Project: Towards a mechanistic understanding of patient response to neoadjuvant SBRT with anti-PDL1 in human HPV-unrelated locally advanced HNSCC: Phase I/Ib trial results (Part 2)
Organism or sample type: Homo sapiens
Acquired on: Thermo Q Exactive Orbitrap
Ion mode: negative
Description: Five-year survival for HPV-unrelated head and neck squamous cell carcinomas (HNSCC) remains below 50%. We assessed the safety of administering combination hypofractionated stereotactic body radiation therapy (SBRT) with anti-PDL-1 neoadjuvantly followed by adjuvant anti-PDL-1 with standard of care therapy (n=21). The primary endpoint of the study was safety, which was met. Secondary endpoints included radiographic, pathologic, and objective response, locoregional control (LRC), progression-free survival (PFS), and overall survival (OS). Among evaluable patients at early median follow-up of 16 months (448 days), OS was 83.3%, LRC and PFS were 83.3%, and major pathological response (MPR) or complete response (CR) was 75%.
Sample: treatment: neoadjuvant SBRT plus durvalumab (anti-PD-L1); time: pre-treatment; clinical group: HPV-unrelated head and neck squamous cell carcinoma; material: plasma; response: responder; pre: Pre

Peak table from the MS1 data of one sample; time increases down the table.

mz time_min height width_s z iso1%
161.912 0.05 4.7e3 3 - -
120.895 0.06 5.6e3 2 - -
180.972 0.06 5.1e3 6 - -
118.028 0.06 4.6e3 3 - -
131.035 0.08 1.6e4 10 - -
157.024 0.08 5.8e3 4 - -
129.018 0.09 6.9e3 21 - -
377.005 0.09 4.6e3 7 - -
126.935 0.09 4.2e3 5 - -
303.952 0.11 5.9e3 17 - -
164.956 0.11 4.8e3 6 - -
138.055 0.11 4.7e3 3 - -
142.995 0.11 4.5e3 12 - -
150.001 0.12 4.3e3 8 - -
191.946 0.13 5.4e3 3 - -
290.935 0.13 4.8e3 3 - -
162.019 0.13 4.5e3 6 - -
238.954 0.13 4.5e3 7 - -
217.962 0.13 4.1e3 2 - -
203.982 0.13 4.0e3 5 - -
145.941 0.14 6.5e3 6 - -
203.947 0.14 5.1e3 4 - -
272.899 0.14 4.3e3 2 - -
123.007 0.14 4.1e3 4 - -
160.953 0.15 1.9e4 27 - -
146.937 0.15 1.7e4 17 - -
218.959 0.15 1.2e4 25 - -
235.962 0.15 5.9e3 15 - -
153.867 0.15 5.7e3 9 - -
221.946 0.15 5.2e3 6 - -
137.071 0.15 4.8e3 6 - -
147.019 0.15 4.7e3 3 - -
232.921 0.15 4.6e3 6 - -
204.943 0.16 1.3e4 25 - -
293.943 0.16 6.0e3 8 - -
240.910 0.16 5.0e3 12 - -
172.141 0.16 4.9e3 7 - -
152.034 0.16 4.6e3 4 - -
173.056 0.16 4.5e3 5 - -
391.021 0.16 4.3e3 10 - -
190.928 0.18 1.5e4 26 - -
232.974 0.18 1.0e4 17 - -
111.038 0.18 5.5e3 4 - -
124.058 0.18 4.2e3 4 - -
121.941 0.18 3.7e3 6 - -
115.002 0.19 6.1e3 13 - -
145.024 0.19 5.1e3 5 - -
169.122 0.20 4.3e3 5 - -
207.967 0.21 5.7e3 6 - -
170.081 0.21 4.6e3 5 - -
197.807 0.23 3.1e4 9 - -
195.810 0.23 2.8e4 9 - -
199.804 0.23 1.6e4 9 - -
257.819 0.23 1.1e4 24 - -
255.822 0.23 8.7e3 23 - -
232.997 0.23 6.9e3 16 - -
161.979 0.23 6.3e3 19 - -
158.938 0.23 6.0e3 20 - -
134.046 0.23 4.0e3 3 - -
146.996 0.27 5.9e3 14 - -
153.923 0.27 5.5e3 4 - -
147.055 0.27 5.5e3 8 - -
218.006 0.28 1.6e4 22 - -
102.987 0.28 1.2e4 22 - -
158.977 0.29 1.5e5 21 - -
172.993 0.29 1.3e5 21 - -
187.009 0.29 8.5e4 18 1 12
201.025 0.29 4.7e4 23 - -
178.942 0.29 3.5e4 19 - -
144.998 0.29 2.9e4 18 - -
178.948 0.29 2.5e4 19 - -
203.990 0.29 2.4e4 22 - -
166.923 0.29 2.2e4 27 - -
192.964 0.29 1.8e4 22 - -
304.914 0.29 1.8e4 18 - -
218.982 0.29 1.7e4 20 - -
131.035 0.29 1.2e4 3 - -
147.963 0.29 1.0e4 22 - -
155.960 0.29 8.5e3 27 - -
260.941 0.29 7.6e3 18 - -
238.954 0.29 7.6e3 11 - -
161.947 0.29 7.4e3 8 - -
226.965 0.29 7.3e3 12 - -
171.955 0.29 7.2e3 16 - -
191.946 0.29 7.0e3 19 - -
197.903 0.29 5.8e3 18 - -
132.943 0.29 5.3e3 4 - -
282.936 0.29 5.3e3 7 - -
119.946 0.29 4.8e3 4 - -
214.948 0.30 1.9e4 20 - -
208.960 0.30 1.8e4 21 - -
276.919 0.30 1.6e4 16 - -
206.979 0.30 1.0e4 19 - -
332.945 0.30 9.9e3 19 - -
288.936 0.30 8.0e3 12 - -
130.965 0.30 6.5e3 13 - -
175.951 0.30 6.2e3 9 - -
210.958 0.30 5.1e3 4 - -
169.122 0.30 4.5e3 5 - -
100.014 0.31 4.9e3 15 - -
114.042 0.31 3.6e3 5 - -
130.982 0.32 4.7e4 21 - -
242.943 0.32 2.8e4 22 - -
256.959 0.32 2.4e4 22 - -
190.975 0.32 1.1e4 19 - -
257.925 0.32 6.7e3 22 - -
154.050 0.32 5.1e3 9 - -
224.938 0.33 1.8e4 21 - -
159.978 0.33 1.6e4 18 - -
148.948 0.33 1.1e4 20 - -
150.953 0.33 8.6e3 22 - -
207.105 0.33 5.9e3 7 - -
171.076 0.33 5.7e3 6 - -
203.982 0.33 4.7e3 8 - -
248.924 0.33 6.9e3 14 - -
261.914 0.33 4.5e3 4 - -
135.956 0.33 4.2e3 4 - -
204.966 0.34 9.9e3 22 - -
222.976 0.34 6.5e3 21 - -
204.977 0.34 5.2e3 8 - -
136.931 0.35 3.9e4 22 - -
162.967 0.35 1.4e4 5 - -
176.959 0.35 1.2e4 22 - -
220.995 0.35 6.2e3 15 - -
204.991 0.35 6.1e3 18 - -
116.070 0.35 4.2e3 3 - -
164.926 0.36 7.7e4 22 - -
235.973 0.36 5.6e4 22 - -
220.960 0.36 2.8e4 19 - -
318.929 0.36 2.1e4 19 - -
90.922 0.36 7.4e3 18 - -
131.983 0.36 6.4e3 10 - -
153.913 0.36 5.9e3 9 - -
154.897 0.36 5.9e3 7 - -
295.889 0.36 5.6e3 15 - -
180.965 0.36 5.6e3 6 - -
123.008 0.36 5.3e3 6 - -
140.071 0.36 5.2e3 4 - -
336.902 0.36 5.2e3 12 - -
337.900 0.36 5.1e3 12 - -
150.001 0.36 4.4e3 6 - -
207.941 0.37 3.1e4 20 - -
91.930 0.37 2.4e4 21 - -
107.925 0.37 1.0e4 19 - -
302.952 0.38 6.7e3 13 - -
153.923 0.38 5.5e3 5 - -
192.958 0.38 4.5e3 6 - -
131.035 0.39 1.1e4 7 - -
189.966 0.39 7.8e3 21 - -
172.885 0.39 5.6e3 6 - -
124.003 0.39 5.4e3 6 - -
96.976 0.39 4.7e3 6 - -
232.974 0.39 8.3e3 13 - -
151.951 0.40 5.5e3 17 - -
147.920 0.41 1.1e4 19 - -
125.023 0.41 5.6e3 13 - -
147.055 0.41 5.0e3 4 - -
120.923 0.42 5.1e3 10 - -
243.909 0.43 1.5e4 17 - -
240.981 0.43 4.5e3 4 - -
162.967 0.44 1.3e4 6 - -
132.943 0.44 6.2e3 10 - -
86.006 0.44 5.6e3 13 - -
112.026 0.44 5.4e3 3 - -
167.833 0.44 4.7e3 6 - -
158.089 0.44 4.5e3 5 - -
102.932 0.44 6.1e3 19 - -
162.954 0.44 4.4e3 8 - -
175.963 0.44 4.0e3 6 - -
221.957 0.45 3.4e4 22 - -
91.920 0.45 5.4e3 5 - -
196.905 0.45 5.3e3 10 - -
163.025 0.45 5.0e3 9 - -
121.014 0.45 4.9e3 4 - -
167.045 0.45 4.5e3 7 - -
136.893 0.46 7.1e3 6 - -
79.016 0.46 7.1e3 8 - -
171.040 0.46 4.9e3 3 - -
128.009 0.46 4.8e3 6 - -
176.949 0.47 1.1e4 17 - -
261.942 0.47 4.7e3 6 - -
106.927 0.48 1.7e4 19 - -
163.839 0.48 1.6e4 19 - -
118.898 0.48 6.8e3 8 - -
153.867 0.48 6.5e3 6 - -
161.947 0.48 6.1e3 5 - -
126.038 0.48 6.0e3 10 - -
288.936 0.48 5.9e3 4 - -
192.958 0.48 5.9e3 3 - -
142.040 0.48 4.9e3 4 - -
145.014 0.49 5.3e3 6 - -
149.936 0.50 5.2e4 19 - -
193.926 0.50 4.1e4 19 - -
160.938 0.50 3.8e4 20 - -
146.922 0.50 3.6e4 18 - -
90.932 0.50 3.4e4 19 - -
236.971 0.50 2.1e4 20 - -
148.918 0.50 1.4e4 19 - -
92.928 0.50 1.1e4 17 - -
222.955 0.50 1.1e4 19 - -
89.924 0.50 1.0e4 20 - -
75.027 0.50 5.3e3 7 - -
226.965 0.50 4.8e3 3 - -
130.058 0.50 4.8e3 8 - -
153.922 0.50 4.6e3 3 - -
234.975 0.51 5.4e4 20 - -
177.967 0.51 5.1e4 23 - -
192.928 0.51 2.3e4 18 - -
208.939 0.51 1.2e4 19 - -
121.941 0.51 1.0e4 18 - -
177.077 0.51 7.1e3 7 - -
115.002 0.51 6.0e3 2 - -
108.923 0.51 5.8e3 13 - -
165.931 0.51 5.8e3 18 - -
173.117 0.51 5.6e3 4 - -
148.938 0.51 5.4e3 12 - -
156.920 0.51 5.3e3 7 - -
159.040 0.51 5.3e3 3 - -
83.012 0.51 5.2e3 6 - -
205.072 0.51 5.0e3 9 - -
213.149 0.51 4.9e3 6 - -
131.035 0.52 1.0e4 8 - -
118.927 0.52 7.1e3 18 - -
207.105 0.52 4.8e3 7 - -
165.836 0.53 1.7e4 16 - -
162.933 0.53 1.6e4 20 - -
194.923 0.53 1.0e4 19 - -
347.492 0.54 6.8e4 2 - -
324.499 0.54 6.6e4 2 - -
324.998 0.54 6.6e4 2 - -
160.934 0.54 2.5e4 18 - -
281.535 0.54 1.9e4 2 - -
281.035 0.54 1.7e4 2 - -
697.011 0.55 1.4e5 2 - -
114.055 0.55 1.4e5 1 - -
318.035 0.55 8.1e4 1 - -
931.183 0.55 1.3e5 2 1 48
171.498 0.55 1.2e5 1 - -
304.000 0.55 9.8e4 3 - -
303.002 0.55 7.6e4 2 - -
449.152 0.55 7.1e4 2 - -
392.011 0.55 4.6e4 2 - -
627.090 0.56 8.3e4 2 - -
258.005 0.56 6.4e4 1 - -
214.025 0.56 5.8e4 2 - -
224.072 0.56 1.4e5 3 - -
193.014 0.56 1.1e5 2 - -
87.030 0.56 7.2e4 2 - -
352.015 0.56 7.1e4 2 - -
682.033 0.56 4.7e4 2 - -
124.044 0.57 1.5e5 2 - -
268.081 0.57 1.4e5 2 - -
130.031 0.57 1.4e5 3 - -
129.066 0.57 1.2e5 3 - -
291.498 0.57 1.2e5 3 - -
239.034 0.57 9.3e4 4 - -
158.938 0.57 9.0e4 3 - -
145.086 0.57 4.7e4 2 - -
229.984 0.57 4.4e4 2 - -
953.160 0.58 1.2e5 3 1 36
246.085 0.59 1.6e5 4 - -
291.494 0.59 1.6e5 3 - -
255.047 0.59 1.5e5 3 - -
160.976 0.59 1.4e5 3 - -
152.045 0.59 1.3e5 3 - -
173.092 0.59 1.1e5 3 - -
172.024 0.59 1.0e5 3 - -
240.036 0.59 1.0e5 2 - -
334.090 0.59 1.0e5 2 - -
77.296 0.59 1.0e5 3 - -
256.054 0.59 1.0e5 2 - -
228.075 0.59 9.9e4 3 - -
140.001 0.59 8.9e4 3 - -
217.015 0.59 8.8e4 3 - -
141.981 0.59 8.7e4 3 - -
87.030 0.59 8.3e4 2 - -
125.985 0.59 5.1e4 3 - -
97.958 0.60 1.5e5 2 - -
226.975 0.60 1.5e5 3 - -
563.115 0.60 1.5e5 3 - -
478.071 0.60 1.5e5 2 2 77
214.003 0.60 1.5e5 3 - -
663.060 0.60 1.4e5 3 - -
244.001 0.60 1.4e5 2 - -
160.024 0.60 1.4e5 3 - -
288.026 0.60 1.4e5 3 - -
101.548 0.60 1.3e5 2 - -
114.932 0.60 1.3e5 2 - -
231.062 0.60 1.3e5 2 - -
625.113 0.60 1.2e5 4 - -
240.990 0.60 1.2e5 3 - -
211.003 0.60 1.1e5 2 - -
176.992 0.60 1.1e5 3 - -
211.987 0.60 1.0e5 2 - -
664.062 0.60 9.8e4 2 - -
216.990 0.60 8.6e4 3 - -
201.979 0.60 8.1e4 3 - -
957.151 0.60 7.7e4 2 - -
227.982 0.60 7.5e4 3 - -
165.510 0.60 1.6e5 2 - -
387.035 0.60 1.6e5 2 - -
503.035 0.60 1.1e5 2 - -
96.008 0.61 1.4e5 2 - -
108.019 0.61 1.3e5 4 - -
216.064 0.61 1.3e5 1 - -
107.029 0.61 1.3e5 2 - -
171.019 0.61 1.2e5 2 - -
100.002 0.61 1.2e5 2 - -
176.000 0.61 1.1e5 4 - -
619.104 0.61 9.8e4 3 - -
708.054 0.61 6.5e4 1 - -
240.829 0.61 5.5e4 4 - -
229.082 0.62 8.2e4 5 - -
171.040 0.62 8.1e4 1 - -
137.891 0.62 8.0e4 1 - -
102.055 0.63 1.6e5 2 - -
229.011 0.63 1.5e5 2 - -
112.039 0.63 1.3e5 1 - -
185.056 0.63 1.1e5 1 - -
140.045 0.63 9.5e4 2 - -
201.051 0.63 4.6e4 1 - -
121.013 0.64 1.3e5 2 - -
161.993 0.66 1.6e5 1 - -
118.929 0.66 1.3e5 1 - -
134.035 0.66 1.3e5 5 - -
137.034 0.66 7.1e4 3 - -
498.956 0.66 1.6e5 1 - -
336.992 0.66 1.5e5 1 - -
433.011 0.66 1.5e5 1 - -
418.995 0.66 1.5e5 1 - -
432.966 0.66 1.4e5 2 - -
126.002 0.66 1.3e5 1 - -
271.006 0.66 1.3e5 1 - -
189.040 0.66 1.3e5 1 - -
206.010 0.66 1.3e5 1 - -
553.011 0.66 1.3e5 1 - -
336.947 0.66 1.2e5 1 - -
298.931 0.66 1.2e5 1 - -
191.994 0.66 1.1e5 1 - -
282.937 0.66 1.0e5 2 - -
129.018 0.66 1.0e5 1 - -
404.979 0.66 7.5e4 1 - -
285.989 0.67 1.4e5 3 - -
633.036 0.67 1.3e5 3 - -
402.037 0.67 1.2e5 1 - -
580.960 0.67 9.4e4 1 - -
701.023 0.67 1.3e5 4 - -
222.049 0.67 7.1e4 3 - -
139.983 0.68 1.3e5 2 - -
120.011 0.68 7.1e4 2 - -
142.050 0.68 6.5e4 3 - -
150.055 0.69 1.6e5 1 - -
100.021 0.69 1.6e5 1 - -
144.011 0.69 1.6e5 1 - -
221.066 0.69 1.5e5 1 - -
444.084 0.69 1.4e5 2 - -
430.068 0.69 1.4e5 2 - -
128.070 0.69 1.3e5 1 - -
255.087 0.69 1.3e5 2 - -
188.001 0.69 1.0e5 2 - -
228.085 0.69 1.0e5 1 - -
174.029 0.69 1.0e5 1 - -
73.028 0.69 9.2e4 4 - -
512.072 0.69 8.9e4 1 - -
204.066 0.69 8.8e4 1 - -
262.013 0.69 8.4e4 1 - -
123.042 0.69 3.0e4 6 - -
688.966 0.69 1.6e5 4 - -
687.007 0.69 1.6e5 5 - -
472.946 0.69 1.5e5 5 - -
716.996 0.69 1.4e5 4 - -
672.992 0.69 1.4e5 5 - -
418.974 0.69 1.2e5 4 - -
165.041 0.69 1.1e5 1 - -
156.022 0.69 1.1e5 3 - -
101.059 0.69 1.1e5 5 - -
500.977 0.69 1.0e5 4 - -
649.009 0.69 1.0e5 4 - -
187.097 0.69 1.0e5 1 - -
151.039 0.69 9.7e4 1 - -
210.962 0.69 9.1e4 6 - -
718.955 0.69 9.0e4 4 - -
427.986 0.69 7.7e4 5 - -
582.980 0.69 7.5e4 3 - -
731.010 0.69 6.4e4 3 - -
784.984 0.69 6.4e4 5 - -
85.028 0.69 5.2e4 4 - -
754.995 0.69 5.0e4 5 - -
168.077 0.69 4.9e4 2 - -
566.944 0.69 4.8e4 5 - -
582.918 0.69 4.8e4 5 - -
798.999 0.69 4.5e4 3 - -
286.997 0.69 4.2e4 3 - -
783.025 0.69 3.6e4 3 - -
109.985 0.69 3.3e4 4 - -
636.952 0.70 1.4e5 4 - -
390.943 0.70 1.3e5 5 - -
130.943 0.70 1.3e5 3 - -
540.933 0.70 1.3e5 4 - -
650.968 0.70 1.1e5 4 - -
